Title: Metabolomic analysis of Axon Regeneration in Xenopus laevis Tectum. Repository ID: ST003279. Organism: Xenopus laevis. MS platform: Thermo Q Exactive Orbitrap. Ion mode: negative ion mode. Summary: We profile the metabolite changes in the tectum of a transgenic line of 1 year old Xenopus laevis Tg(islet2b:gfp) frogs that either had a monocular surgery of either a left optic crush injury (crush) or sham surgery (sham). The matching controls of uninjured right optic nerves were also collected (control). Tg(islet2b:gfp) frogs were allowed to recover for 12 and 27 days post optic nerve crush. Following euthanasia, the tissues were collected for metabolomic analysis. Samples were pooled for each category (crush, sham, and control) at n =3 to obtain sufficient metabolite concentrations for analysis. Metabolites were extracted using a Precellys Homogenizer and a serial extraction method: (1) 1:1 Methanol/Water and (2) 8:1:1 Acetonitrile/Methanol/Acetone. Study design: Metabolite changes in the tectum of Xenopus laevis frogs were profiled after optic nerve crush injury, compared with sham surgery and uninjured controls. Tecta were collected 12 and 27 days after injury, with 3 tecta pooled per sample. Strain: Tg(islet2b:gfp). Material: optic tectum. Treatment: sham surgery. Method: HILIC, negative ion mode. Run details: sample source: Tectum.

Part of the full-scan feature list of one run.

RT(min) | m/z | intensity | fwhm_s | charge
5.54 | 321.211 | 1.5e4 | 8 | -
5.54 | 265.989 | 1.5e4 | 8 | -
5.54 | 114.989 | 1.5e4 | 8 | -
5.54 | 88.003 | 1.5e4 | 7 | -
5.54 | 220.049 | 1.5e4 | 5 | -
5.54 | 188.915 | 1.4e4 | 4 | -
5.54 | 120.928 | 1.4e4 | 7 | -
5.54 | 118.004 | 1.4e4 | 5 | -
5.54 | 314.113 | 1.4e4 | 4 | -
5.54 | 275.109 | 1.4e4 | 6 | -
5.54 | 332.922 | 1.4e4 | 5 | -
5.54 | 182.988 | 1.4e4 | 6 | -
5.54 | 342.878 | 1.3e4 | 6 | -
5.54 | 146.045 | 1.3e4 | 7 | -
5.54 | 246.093 | 1.3e4 | 8 | -
5.54 | 144.977 | 1.3e4 | 9 | -
5.54 | 110.999 | 1.3e4 | 7 | -
5.54 | 129.975 | 1.3e4 | 8 | -
5.54 | 266.089 | 1.3e4 | 7 | -
5.54 | 239.077 | 1.3e4 | 7 | -
5.54 | 285.036 | 1.3e4 | 5 | -
5.54 | 219.091 | 1.2e4 | 7 | -
5.54 | 208.934 | 1.2e4 | 6 | -
5.54 | 247.890 | 1.2e4 | 4 | -
5.54 | 238.858 | 1.2e4 | 5 | -
5.54 | 254.107 | 1.2e4 | 5 | -
5.54 | 142.896 | 1.1e4 | 8 | -
5.54 | 138.019 | 1.1e4 | 6 | -
5.54 | 227.793 | 1.1e4 | 4 | -
5.54 | 386.075 | 1.1e4 | 7 | -
5.54 | 287.152 | 1.1e4 | 9 | -
5.54 | 176.889 | 1.1e4 | 8 | -
5.54 | 176.817 | 1.1e4 | 8 | -
5.54 | 94.989 | 1.1e4 | 7 | -
5.54 | 211.059 | 1.0e4 | 7 | -
5.54 | 316.875 | 1.0e4 | 6 | -
5.54 | 142.974 | 1.0e4 | 9 | -
5.54 | 298.097 | 9.9e3 | 6 | -
5.54 | 152.995 | 9.7e3 | 4 | -
5.54 | 145.941 | 9.6e3 | 7 | -
5.54 | 71.013 | 9.5e3 | 9 | -
5.54 | 300.097 | 9.2e3 | 6 | -
5.54 | 336.078 | 9.2e3 | 6 | -
5.54 | 310.003 | 9.0e3 | 8 | -
5.54 | 117.020 | 9.0e3 | 7 | -
5.54 | 206.944 | 9.0e3 | 6 | -
5.54 | 262.976 | 8.9e3 | 7 | -
5.54 | 134.046 | 8.9e3 | 7 | -
5.54 | 260.851 | 8.8e3 | 7 | -
5.54 | 119.946 | 8.8e3 | 6 | -
5.54 | 256.761 | 8.7e3 | 9 | -
5.54 | 240.856 | 8.5e3 | 4 | -
5.54 | 245.948 | 8.2e3 | 7 | -
5.54 | 272.932 | 8.2e3 | 6 | -
5.54 | 256.903 | 8.1e3 | 7 | -
5.54 | 151.025 | 8.1e3 | 5 | -
5.54 | 131.035 | 8.0e3 | 6 | -
5.54 | 203.947 | 8.0e3 | 9 | -
5.54 | 263.958 | 8.0e3 | 6 | -
5.54 | 341.051 | 8.0e3 | 8 | -
5.54 | 286.735 | 8.0e3 | 4 | -
5.54 | 418.082 | 8.0e3 | 7 | -
5.54 | 87.715 | 7.7e3 | 5 | -
5.54 | 174.040 | 7.7e3 | 14 | -
5.54 | 299.974 | 7.7e3 | 6 | -
5.54 | 101.023 | 7.5e3 | 6 | -
5.54 | 153.991 | 7.5e3 | 6 | -
5.54 | 265.148 | 7.4e3 | 9 | -
5.54 | 348.897 | 7.4e3 | 6 | -
5.54 | 284.039 | 7.2e3 | 4 | -
5.54 | 384.936 | 6.7e3 | 10 | -
5.54 | 272.878 | 6.6e3 | 7 | -
5.54 | 218.960 | 6.6e3 | 4 | -
5.54 | 183.920 | 6.5e3 | 7 | -
5.54 | 149.045 | 6.4e3 | 6 | -
5.54 | 228.064 | 6.1e3 | 7 | -
5.54 | 332.123 | 5.9e3 | 9 | -
5.54 | 789.411 | 5.7e3 | 10 | -
5.54 | 132.883 | 5.5e3 | 6 | -
5.54 | 293.975 | 5.2e3 | 8 | -
5.56 | 185.022 | 1.9e4 | 5 | -
5.56 | 157.011 | 1.9e4 | 18 | -
5.56 | 218.963 | 1.7e4 | 19 | -
5.56 | 250.884 | 1.1e4 | 8 | -
5.56 | 87.714 | 8.7e3 | 9 | -
5.56 | 257.919 | 7.5e3 | 7 | -
5.56 | 87.713 | 5.5e3 | 5 | -
5.56 | 160.061 | 5.3e3 | 9 | -
5.63 | 190.928 | 7.5e4 | 4 | -
5.63 | 104.953 | 1.9e4 | 4 | -
5.65 | 174.094 | 1.4e4 | 7 | -
5.65 | 135.029 | 9.8e3 | 6 | -
5.65 | 156.056 | 7.9e3 | 7 | -
5.65 | 196.022 | 5.9e3 | 13 | -
5.66 | 215.033 | 1.5e5 | 9 | -
5.66 | 138.859 | 3.3e4 | 4 | -
5.70 | 128.034 | 4.4e4 | 8 | -
5.70 | 217.030 | 4.1e4 | 5 | -
5.70 | 173.084 | 2.6e4 | 5 | -
5.70 | 119.034 | 9.1e3 | 7 | -
